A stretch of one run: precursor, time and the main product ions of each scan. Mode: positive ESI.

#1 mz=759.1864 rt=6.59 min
184.0728		613
185.0769		69
609.5251		172
750.5475		119
757.6268		999

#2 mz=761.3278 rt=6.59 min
124.9995		82
184.0727		999
184.8562		58
184.9612		43
185.0748		340
757.6296		41
759.1672		161

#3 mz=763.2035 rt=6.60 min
184.0736		999
185.0766		346
186.0782		193

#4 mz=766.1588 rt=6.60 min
184.0740		203
185.0760		73
186.0772		55
625.5199		133
762.5968		330
763.5977		999

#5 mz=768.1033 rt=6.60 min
184.0735		127
625.5214		292
627.5373		206
762.5947		336
763.5960		999
766.5477		255

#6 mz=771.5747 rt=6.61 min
184.0724		166
625.5209		244
627.5332		419
760.5890		160
762.5953		281
763.5949		999
766.5448		226
768.5717		531
771.5797		65

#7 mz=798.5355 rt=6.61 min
184.0735		273
625.5256		257
627.5355		361
723.4894		42
760.5865		273
761.5898		65
762.5964		323
763.5948		999
766.5460		234
768.5782		528
771.5858		159
782.5670		285
783.5677		52

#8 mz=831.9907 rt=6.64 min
327.2933		90
337.2748		268
364.2638		118
559.5092		137
613.5208		776
700.5265		999
754.5419		699

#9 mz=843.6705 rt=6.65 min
184.0736		197
702.5552		227
760.5845		109
834.6030		388
835.6046		401
838.6161		999

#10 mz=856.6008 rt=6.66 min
651.5325		95
673.5194		864
702.5486		137
760.5869		46
797.5135		999
834.6031		261
835.6082		261
838.6144		145
843.5754		139
853.8571		45

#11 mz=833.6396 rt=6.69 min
184.0732		764
466.2728		59
774.5110		45
786.6006		999
810.6014		44

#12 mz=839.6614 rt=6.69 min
184.0728		197
185.0766		79
186.0772		84
466.2719		41
650.5190		53
654.5484		183
774.5127		56
786.6011		166
810.5954		41
833.5881		514
834.6021		999

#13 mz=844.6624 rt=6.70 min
184.0730		176
654.5536		42
703.5582		48
786.5992		999
834.5979		68
839.6169		382
844.6511		221

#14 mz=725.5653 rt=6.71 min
361.2743		529
362.2781		629
364.2607		373
365.2645		304
484.2831		40
485.2869		62
553.5134		40
579.5361		999
584.5118		366
694.5388		167
707.5255		49

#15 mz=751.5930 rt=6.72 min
203.1795		57
337.2758		48
361.2746		905
362.2782		999
364.2621		132
365.2645		98
387.2904		245
388.2938		335
390.2775		676
391.2814		580
484.2827		82
485.2852		120
585.5264		346
609.5200		77
610.5278		953
726.5453		395
733.5366		110
749.1549		52

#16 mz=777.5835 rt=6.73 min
184.0735		999
387.2902		352
388.2933		236
390.2766		185
391.2794		88
635.5400		369
636.5427		571
719.5828		43

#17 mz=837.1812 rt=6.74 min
184.0732		972
185.0758		167
186.0774		72
387.2889		49
388.2947		58
636.5400		193
651.5379		43
652.5384		272
777.6463		999

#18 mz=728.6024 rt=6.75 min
184.0737		380
264.2692		49
548.5363		69
577.5209		999
710.5934		126
718.5760		467

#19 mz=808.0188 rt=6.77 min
184.0731		109
651.5364		999
748.5876		42

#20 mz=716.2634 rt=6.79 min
252.2688		84
264.2690		913
282.2795		104
502.4990		98
520.5102		999

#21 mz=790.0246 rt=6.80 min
184.0738		289
748.5867		59
762.5842		202
774.6037		999

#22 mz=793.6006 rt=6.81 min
341.3062		55
342.3092		74
355.2838		59
386.2778		43
650.4639		72
651.5346		590
652.5378		999
653.6166		144
654.0131		146
654.2242		106
654.4050		158
654.5981		105
791.0339		58

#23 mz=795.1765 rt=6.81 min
651.5378		113
652.5399		999
653.5440		376
654.5461		778

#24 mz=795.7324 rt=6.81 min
652.5399		266
653.5443		243
654.5454		999

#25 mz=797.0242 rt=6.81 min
652.5397		220
653.5425		190
654.5481		999

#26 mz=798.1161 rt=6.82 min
652.5401		179
653.5449		209
654.5485		999
655.5504		104
795.5647		450
796.5757		106

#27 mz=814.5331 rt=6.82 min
184.0742		367
185.0770		68
673.5189		163
771.4984		102
811.6088		939
814.5426		999

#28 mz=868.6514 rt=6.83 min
184.0738		161
673.5181		165
771.4951		104
810.6052		999
811.6040		164
814.5425		462
814.6202		230
868.6531		290

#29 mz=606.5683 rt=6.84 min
89.0600		121
133.0847		462
151.0954		53
177.1133		206
239.1502		999
239.1768		59
285.2442		153
604.0646		106

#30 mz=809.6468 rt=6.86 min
184.0729		809
504.3470		67
603.5339		485
744.5896		999

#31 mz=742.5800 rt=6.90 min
385.2741		661
627.5349		60
695.5042		101
713.5179		120
730.5420		999

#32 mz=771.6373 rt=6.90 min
342.3091		50
343.3114		44
628.5389		230
629.5430		189
630.5446		999
730.5417		59
742.5642		51

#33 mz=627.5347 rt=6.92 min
250.2540		46
262.2537		584
280.2656		78
341.3048		120
528.5135		76
546.5255		806
627.5356		999

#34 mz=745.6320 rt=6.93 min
184.0730		898
185.0758		251
505.3468		47
546.5267		55
579.5363		166
603.5355		73
604.5381		999
627.5385		135
743.2183		88

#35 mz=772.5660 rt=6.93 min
341.3064		235
627.5359		999
631.5471		51

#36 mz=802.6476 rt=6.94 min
184.0731		201
390.2743		47
413.3033		95
605.5490		59
627.5339		67
649.5157		230
734.5676		108
744.5909		999
747.4883		130
776.5956		215
790.5384		999

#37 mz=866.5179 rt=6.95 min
184.0734		157
413.3089		70
608.5663		48
649.5250		74
744.5865		999
763.4640		62
776.6031		48
790.5403		328
790.6207		61
802.6086		468
806.5022		152
824.6099		548

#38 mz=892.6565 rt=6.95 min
184.0732		321
744.5803		506
763.4623		94
790.5415		212
802.5956		287
802.6563		55
806.5019		190
824.6140		283
832.4952		42
832.5335		56
834.6000		806
836.6017		138
866.5699		58
866.6218		51
866.6613		63
888.5151		47
888.6471		999
892.6692		611

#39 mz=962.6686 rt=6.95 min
184.0733		204
744.5891		134
763.4631		29
790.5370		57
802.5873		50
802.6406		26
806.4984		49
824.6197		67
832.5154		32
834.5992		393
836.6050		73
888.6454		242
892.5504		20
892.6606		235
962.6607		999

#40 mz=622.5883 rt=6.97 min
59.0630		328
262.2581		16
449.3397		194
510.1871		15
546.5154		16
622.5871		999

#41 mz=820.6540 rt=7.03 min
184.0735		192
762.6021		999

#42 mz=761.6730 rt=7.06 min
184.0736		999
185.0766		204
186.0774		62
313.2754		109
339.2909		369
364.2625		137
390.2778		50
561.5223		143
702.5439		620

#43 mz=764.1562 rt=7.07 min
184.0739		999
185.0768		228
186.0784		60
761.6325		156
762.6031		81

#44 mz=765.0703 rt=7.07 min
184.0739		999
185.0769		286
186.0782		138

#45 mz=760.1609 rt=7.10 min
184.0738		801
185.0765		57
264.2698		83
516.5132		77
574.5189		999

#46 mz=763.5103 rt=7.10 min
124.9999		56
184.0731		999
184.9608		48
185.0753		324
760.6076		113
761.1727		139

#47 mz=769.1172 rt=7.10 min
184.0739		972
185.0765		220
763.6076		999

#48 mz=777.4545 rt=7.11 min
294.3164		47
307.3011		58
308.3046		42
385.2751		999
386.2784		888
392.2936		631
393.2975		475
508.2850		72
509.2888		98
635.5429		62
636.5452		564
759.5557		97
775.0860		42

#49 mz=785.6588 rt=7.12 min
146.9818		48
184.0738		513
294.3180		79
295.3198		69
307.3004		71
308.3042		60
385.2755		840
386.2793		999
392.2928		412
393.2981		315
580.5388		62
602.5206		133
636.5436		352
726.5100		283
759.5543		65
777.5651		819

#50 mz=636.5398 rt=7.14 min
78.9848		34
107.0858		39
133.0977		44
135.1158		73
252.2749		60
307.2949		110
308.3132		66
313.2754		67
535.5417		485
608.6024		93
610.4841		93
610.5894		719
610.6228		217
610.6480		93
636.5400		999

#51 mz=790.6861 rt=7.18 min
124.9995		50
184.0724		999
185.0751		490
186.0768		282
637.5587		134
778.5829		78
787.6541		44
788.1059		159

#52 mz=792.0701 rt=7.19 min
184.0733		999
185.0764		346
186.0772		180
651.5336		82

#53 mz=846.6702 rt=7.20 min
184.0730		164
788.6165		999
838.6340		161
846.6701		256

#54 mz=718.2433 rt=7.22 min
184.0720		211
215.1434		102
223.0524		426
241.0655		137
271.2063		247
279.1150		999
297.1267		205
335.1813		172
339.2918		360
343.0857		170
359.2545		101
361.1050		114
493.1936		174
577.5259		83
587.2956		90
605.3171		869
641.5147		120
658.5412		324

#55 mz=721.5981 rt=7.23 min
579.5348		173
580.5371		999

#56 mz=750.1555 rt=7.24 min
337.2748		548
365.3076		47
392.2927		280
587.5430		167
728.5620		999

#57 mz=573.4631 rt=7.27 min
59.0623		81
143.0150		510
149.0224		107
161.0259		48
301.1422		873
329.2134		419
347.2191		67
515.4172		999
532.3594		50
532.4354		125
532.4531		71
573.4676		51

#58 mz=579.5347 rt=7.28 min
143.0171		93
149.0234		36
253.2599		34
301.1410		707
329.2149		200
347.2247		52
515.4144		612
532.4396		132
561.5353		30
573.4430		42
573.4777		52
579.5310		999

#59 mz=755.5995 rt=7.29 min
607.3225		121
613.5562		80
614.5583		999
742.5413		106

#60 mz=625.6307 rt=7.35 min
59.0636		999
60.0660		84
264.2696		517
282.2792		91
530.5345		85
548.5369		667
549.5424		104
566.5509		103

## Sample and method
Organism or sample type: Mus musculus
Time: 1 year old
Genotype: wild type
Material: retinal tissue
Project: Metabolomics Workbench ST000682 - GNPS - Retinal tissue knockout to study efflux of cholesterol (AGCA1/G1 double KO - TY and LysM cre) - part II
